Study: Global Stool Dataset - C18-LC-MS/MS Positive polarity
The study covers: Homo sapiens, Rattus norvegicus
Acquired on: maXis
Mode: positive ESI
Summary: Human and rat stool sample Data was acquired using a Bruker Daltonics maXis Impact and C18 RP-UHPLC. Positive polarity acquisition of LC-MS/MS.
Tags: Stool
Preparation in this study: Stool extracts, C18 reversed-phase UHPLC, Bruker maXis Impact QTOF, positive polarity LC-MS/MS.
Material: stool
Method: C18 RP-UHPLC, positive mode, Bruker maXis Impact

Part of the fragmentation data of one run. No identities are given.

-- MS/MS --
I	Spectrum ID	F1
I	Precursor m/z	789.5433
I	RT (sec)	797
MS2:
> 247.169 6
> 357.274 19
> 357.344 6
> 358.272 12
> 359.280 13
> 397.261 47
> 398.268 11
> 401.018 6
> 415.268 81
> 416.270 19
> 433.276 14
> 434.285 11
> 466.122 6
> 609.332 6
> 758.364 6
> 787.045 6
> 787.522 22
> 789.543 999

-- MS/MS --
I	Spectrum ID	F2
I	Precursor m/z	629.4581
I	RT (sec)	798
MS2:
> 115.082 104
> 166.085 96
> 207.127 91
> 235.117 68
> 326.166 76
> 343.094 103
> 343.211 102
> 345.226 156
> 346.230 82
> 553.225 72
> 610.435 67
> 613.456 105
> 614.466 71
> 626.218 83
> 626.334 76
> 626.443 82
> 627.439 574
> 629.452 999

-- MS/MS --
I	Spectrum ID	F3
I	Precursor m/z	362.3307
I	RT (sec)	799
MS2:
> 89.981 70
> 95.080 64
> 98.057 65
> 138.126 105
> 143.123 66
> 149.096 67
> 149.126 65
> 151.107 113
> 159.116 64
> 163.079 62
> 168.131 117
> 175.156 64
> 179.139 140
> 191.189 83
> 200.192 71
> 219.157 76
> 360.320 67
> 362.331 999

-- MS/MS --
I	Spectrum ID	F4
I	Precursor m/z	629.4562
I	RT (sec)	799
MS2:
> 121.115 58
> 208.137 58
> 210.116 61
> 219.127 65
> 235.126 79
> 331.094 71
> 331.213 57
> 333.221 93
> 336.218 73
> 343.214 118
> 348.199 71
> 349.224 69
> 350.233 76
> 355.061 90
> 611.451 131
> 626.428 67
> 627.439 515
> 629.457 999

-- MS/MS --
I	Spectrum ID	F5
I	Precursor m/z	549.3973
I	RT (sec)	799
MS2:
> 139.079 140
> 161.046 139
> 166.083 137
> 180.097 160
> 247.159 193
> 266.084 140
> 283.183 451
> 325.224 999
> 326.230 332
> 353.265 256
> 354.105 140
> 369.118 172
> 387.183 162
> 422.246 150
> 531.809 137
> 547.323 187
> 547.374 500
> 549.391 780

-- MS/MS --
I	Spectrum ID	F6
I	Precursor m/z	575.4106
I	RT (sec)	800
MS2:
> 95.078 155
> 173.092 109
> 215.177 113
> 223.026 100
> 229.186 107
> 325.227 150
> 341.237 107
> 345.107 119
> 346.368 106
> 351.241 279
> 352.081 116
> 352.238 119
> 353.256 174
> 411.276 107
> 572.419 159
> 573.215 100
> 573.390 517
> 575.410 999

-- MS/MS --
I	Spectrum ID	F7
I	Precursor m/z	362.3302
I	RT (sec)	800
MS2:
> 98.053 121
> 109.098 109
> 123.075 71
> 128.103 72
> 140.105 59
> 141.092 59
> 158.992 60
> 163.040 57
> 165.087 63
> 165.123 114
> 211.082 79
> 212.140 72
> 261.103 65
> 280.241 61
> 306.276 89
> 314.271 57
> 328.723 58
> 362.327 999

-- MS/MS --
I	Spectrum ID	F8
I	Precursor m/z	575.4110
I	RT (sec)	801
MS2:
> 123.107 107
> 165.080 104
> 262.118 88
> 283.172 129
> 309.187 104
> 309.277 98
> 323.215 107
> 325.221 188
> 351.243 302
> 351.283 88
> 352.248 136
> 353.261 129
> 409.758 93
> 571.998 91
> 572.490 107
> 573.394 315
> 573.476 113
> 575.411 999

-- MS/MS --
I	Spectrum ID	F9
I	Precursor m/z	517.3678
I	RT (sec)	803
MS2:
> 121.095 40
> 157.096 40
> 172.133 45
> 204.950 36
> 210.179 36
> 254.151 51
> 256.110 40
> 263.892 38
> 265.176 47
> 332.079 44
> 351.245 63
> 468.321 40
> 471.894 40
> 497.434 40
> 499.325 55
> 515.338 91
> 515.727 36
> 517.369 999

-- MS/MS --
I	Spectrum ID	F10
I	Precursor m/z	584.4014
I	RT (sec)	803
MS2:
> 105.067 85
> 131.083 123
> 146.100 86
> 159.112 87
> 160.085 136
> 198.130 92
> 211.140 93
> 221.153 95
> 237.153 79
> 290.997 81
> 299.130 999
> 300.131 220
> 301.139 77
> 302.139 85
> 341.185 76
> 347.200 87
> 352.220 76
> 458.284 113

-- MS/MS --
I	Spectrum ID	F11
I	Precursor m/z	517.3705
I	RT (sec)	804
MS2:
> 114.023 66
> 123.037 61
> 133.094 58
> 160.066 60
> 162.095 67
> 170.089 76
> 213.088 62
> 242.082 63
> 265.178 78
> 279.208 67
> 389.314 63
> 465.384 68
> 468.068 64
> 477.816 60
> 499.333 59
> 499.346 71
> 515.370 115
> 517.370 999

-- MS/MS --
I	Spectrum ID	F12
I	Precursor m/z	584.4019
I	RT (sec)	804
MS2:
> 97.091 121
> 117.076 162
> 133.096 130
> 140.070 137
> 143.076 137
> 145.094 124
> 149.021 118
> 157.096 124
> 159.113 115
> 173.127 168
> 174.150 114
> 197.127 129
> 260.917 129
> 286.127 161
> 299.129 999
> 300.132 158
> 301.139 206
> 491.333 137

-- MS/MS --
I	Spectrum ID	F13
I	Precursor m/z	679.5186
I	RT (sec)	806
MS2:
> 217.190 110
> 260.218 125
> 280.261 94
> 306.964 105
> 308.283 127
> 313.698 104
> 322.200 115
> 336.211 97
> 370.047 94
> 410.229 118
> 538.504 999
> 539.500 372
> 540.502 110
> 676.471 111
> 677.396 108
> 677.444 229
> 677.468 97
> 677.486 190

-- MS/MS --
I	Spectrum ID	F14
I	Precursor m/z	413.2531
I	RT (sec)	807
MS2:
> 90.119 98
> 123.037 92
> 137.054 93
> 160.007 105
> 162.088 92
> 172.012 141
> 189.010 522
> 211.195 90
> 213.120 117
> 257.972 112
> 285.903 96
> 301.131 640
> 302.136 194
> 331.015 105
> 373.219 102
> 411.303 137
> 411.338 131
> 413.253 999

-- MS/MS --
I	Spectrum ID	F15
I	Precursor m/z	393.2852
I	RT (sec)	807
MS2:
> 93.069 27
> 95.082 51
> 116.937 28
> 116.967 27
> 118.068 29
> 120.074 26
> 121.026 65
> 135.874 31
> 149.019 999
> 150.023 121
> 158.987 26
> 161.127 35
> 167.028 32
> 169.018 29
> 184.884 26
> 188.995 37
> 391.193 31
> 393.287 169

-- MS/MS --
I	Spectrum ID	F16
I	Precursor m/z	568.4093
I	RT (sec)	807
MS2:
> 119.081 416
> 131.082 268
> 133.098 398
> 135.111 316
> 145.095 999
> 147.114 284
> 157.096 427
> 159.112 494
> 171.112 282
> 173.129 280
> 175.142 293
> 183.106 300
> 197.128 440
> 198.130 291
> 201.120 300
> 201.159 307
> 221.126 298
> 338.248 443

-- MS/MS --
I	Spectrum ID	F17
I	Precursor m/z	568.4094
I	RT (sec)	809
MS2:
> 107.082 606
> 119.080 587
> 133.097 494
> 143.081 526
> 145.096 977
> 146.103 525
> 157.097 717
> 158.103 477
> 159.112 999
> 169.094 468
> 173.126 535
> 175.139 528
> 183.108 523
> 185.128 816
> 209.127 553
> 211.141 570
> 338.245 630
> 568.413 496

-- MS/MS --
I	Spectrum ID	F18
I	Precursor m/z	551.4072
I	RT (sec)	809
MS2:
> 105.067 386
> 119.082 417
> 121.098 685
> 131.082 417
> 133.096 567
> 135.112 539
> 145.098 989
> 147.111 423
> 157.097 779
> 159.112 519
> 169.094 458
> 173.124 316
> 175.141 683
> 185.126 458
> 187.142 461
> 201.157 321
> 209.121 321
> 549.271 999

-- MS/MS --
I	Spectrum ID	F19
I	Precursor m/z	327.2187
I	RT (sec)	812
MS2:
> 93.071 96
> 107.971 96
> 121.095 97
> 127.069 104
> 133.094 96
> 152.054 102
> 153.984 117
> 158.964 96
> 202.860 104
> 206.998 101
> 207.874 99
> 233.172 109
> 250.822 112
> 284.292 220
> 286.265 112
> 299.081 97
> 300.740 109
> 327.218 999

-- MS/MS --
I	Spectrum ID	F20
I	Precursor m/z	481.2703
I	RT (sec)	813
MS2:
> 107.085 119
> 140.112 72
> 148.112 88
> 164.083 88
> 165.098 93
> 171.006 71
> 175.056 78
> 190.974 80
> 242.831 74
> 288.034 77
> 301.120 77
> 319.224 103
> 324.731 82
> 389.129 82
> 407.363 79
> 421.360 105
> 471.855 89
> 481.272 999

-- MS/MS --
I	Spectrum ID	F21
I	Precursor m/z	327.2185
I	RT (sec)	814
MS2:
> 115.986 147
> 124.080 116
> 153.125 123
> 164.067 114
> 165.115 123
> 174.861 116
> 192.868 109
> 195.030 116
> 201.871 119
> 203.084 118
> 233.895 172
> 255.719 110
> 256.251 194
> 304.270 114
> 324.305 139
> 325.210 195
> 325.330 201
> 327.219 999

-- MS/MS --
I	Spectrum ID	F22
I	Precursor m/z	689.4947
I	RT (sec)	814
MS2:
> 60.911 130
> 103.035 145
> 111.108 121
> 164.154 119
> 257.126 130
> 264.247 121
> 299.248 151
> 309.289 116
> 337.239 119
> 379.888 117
> 405.331 127
> 423.147 121
> 510.479 151
> 536.236 142
> 622.403 127
> 672.465 142
> 687.454 145
> 689.499 999

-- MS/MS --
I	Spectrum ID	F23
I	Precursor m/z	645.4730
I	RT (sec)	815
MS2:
> 107.079 49
> 113.091 48
> 135.111 49
> 199.147 48
> 239.027 47
> 253.197 48
> 270.197 49
> 271.162 47
> 314.180 49
> 343.213 61
> 349.203 51
> 583.820 49
> 607.385 55
> 625.422 49
> 627.093 54
> 628.438 57
> 643.442 165
> 645.474 999

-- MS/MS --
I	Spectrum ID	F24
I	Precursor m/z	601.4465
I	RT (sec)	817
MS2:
> 121.067 42
> 174.150 36
> 177.122 48
> 194.987 35
> 241.183 55
> 257.139 38
> 287.192 52
> 315.069 38
> 318.192 41
> 351.178 36
> 429.353 35
> 445.327 42
> 479.116 35
> 519.854 42
> 526.314 37
> 552.202 36
> 599.405 63
> 601.445 999

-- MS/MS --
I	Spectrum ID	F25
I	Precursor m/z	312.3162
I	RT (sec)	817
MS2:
> 95.078 67
> 102.090 98
> 125.083 62
> 130.115 114
> 130.131 76
> 135.113 63
> 188.995 66
> 225.049 93
> 231.168 74
> 243.132 73
> 254.145 66
> 256.061 176
> 268.276 69
> 269.146 62
> 271.253 107
> 284.108 64
> 310.299 88
> 312.316 999

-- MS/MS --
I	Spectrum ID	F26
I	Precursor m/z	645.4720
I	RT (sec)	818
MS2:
> 107.086 88
> 147.175 98
> 193.109 102
> 208.130 89
> 258.087 98
> 302.827 96
> 343.211 95
> 345.236 103
> 367.228 145
> 389.330 103
> 395.334 89
> 476.275 142
> 519.047 92
> 597.463 89
> 642.426 138
> 642.470 136
> 643.458 224
> 645.472 999

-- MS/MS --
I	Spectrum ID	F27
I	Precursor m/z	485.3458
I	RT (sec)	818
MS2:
> 123.118 44
> 149.131 48
> 158.967 39
> 159.110 40
> 165.159 41
> 187.037 43
> 206.056 46
> 261.181 44
> 304.042 48
> 317.193 41
> 421.065 42
> 427.222 46
> 437.257 41
> 445.885 41
> 460.355 41
> 482.241 45
> 483.330 70
> 485.347 999

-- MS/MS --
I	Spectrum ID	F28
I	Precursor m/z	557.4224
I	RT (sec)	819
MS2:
> 129.069 22
> 140.063 25
> 144.105 21
> 145.813 26
> 175.022 27
> 217.196 24
> 236.137 22
> 245.064 27
> 245.178 22
> 276.021 25
> 303.035 22
> 514.032 25
> 523.253 23
> 539.201 22
> 554.382 32
> 555.382 44
> 555.594 24
> 557.422 999

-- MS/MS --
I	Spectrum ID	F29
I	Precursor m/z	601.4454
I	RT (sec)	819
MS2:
> 111.081 67
> 123.114 68
> 135.074 63
> 151.010 74
> 151.103 63
> 165.118 61
> 232.130 66
> 244.846 64
> 276.117 62
> 291.968 69
> 351.247 90
> 407.075 60
> 508.343 62
> 556.252 65
> 599.395 107
> 599.445 96
> 599.482 111
> 601.446 999

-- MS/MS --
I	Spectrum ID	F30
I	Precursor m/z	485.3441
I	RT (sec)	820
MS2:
> 164.949 47
> 174.990 34
> 189.007 36
> 195.050 35
> 199.152 35
> 231.212 34
> 255.017 38
> 276.814 38
> 294.237 34
> 343.205 35
> 359.179 37
> 437.244 43
> 451.104 45
> 482.258 38
> 482.434 34
> 483.263 34
> 483.343 89
> 485.346 999
